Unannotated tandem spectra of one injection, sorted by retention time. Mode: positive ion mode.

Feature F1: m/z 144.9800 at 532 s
121.966 (I=100) 62.929 (I=18) 103.956 (I=12) 144.982 (I=4)

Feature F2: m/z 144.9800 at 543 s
121.966 (I=100) 62.929 (I=21) 103.956 (I=13) 144.982 (I=5) 120.965 (I=3)

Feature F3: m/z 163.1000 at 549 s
163.098 (I=100) 113.964 (I=82) 131.974 (I=29) 72.937 (I=21) 122.071 (I=8) 90.948 (I=8) 105.033 (I=3) 123.079 (I=3) 121.076 (I=3) 136.086 (I=3) 140.082 (I=2) 135.093 (I=2) 140.973 (I=2) 112.966 (I=2) 55.945 (I=2) 116.159 (I=2) 123.997 (I=2) 94.058 (I=2)

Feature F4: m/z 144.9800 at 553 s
121.966 (I=100) 62.929 (I=20) 103.956 (I=13) 144.982 (I=4) 120.965 (I=2)

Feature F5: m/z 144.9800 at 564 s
121.966 (I=100) 62.929 (I=21) 103.955 (I=15) 144.982 (I=3) 120.965 (I=2)

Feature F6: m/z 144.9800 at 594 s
121.966 (I=100) 62.929 (I=18) 103.956 (I=11) 144.982 (I=5) 120.965 (I=2)

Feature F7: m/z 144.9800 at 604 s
121.966 (I=100) 62.929 (I=25) 103.956 (I=16) 144.982 (I=3)

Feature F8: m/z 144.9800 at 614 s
121.966 (I=100) 62.929 (I=21) 103.956 (I=12) 144.982 (I=2)

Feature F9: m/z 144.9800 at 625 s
121.966 (I=100) 62.929 (I=22) 103.956 (I=14) 120.966 (I=2) 144.982 (I=2)

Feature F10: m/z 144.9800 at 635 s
121.966 (I=100) 62.929 (I=20) 103.955 (I=12) 144.982 (I=3)

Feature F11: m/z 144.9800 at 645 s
121.966 (I=100) 62.929 (I=19) 103.955 (I=16)

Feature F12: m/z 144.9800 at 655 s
121.966 (I=100) 62.929 (I=22) 103.955 (I=12) 144.982 (I=2)

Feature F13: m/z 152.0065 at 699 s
88.004 (I=100) 97.009 (I=39)

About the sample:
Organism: Rattus
MS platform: Q Exactive
Preparation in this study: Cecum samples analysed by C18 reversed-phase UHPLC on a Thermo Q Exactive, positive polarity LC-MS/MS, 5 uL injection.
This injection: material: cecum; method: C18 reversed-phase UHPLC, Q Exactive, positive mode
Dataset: SEED - Rat Cecum
Repository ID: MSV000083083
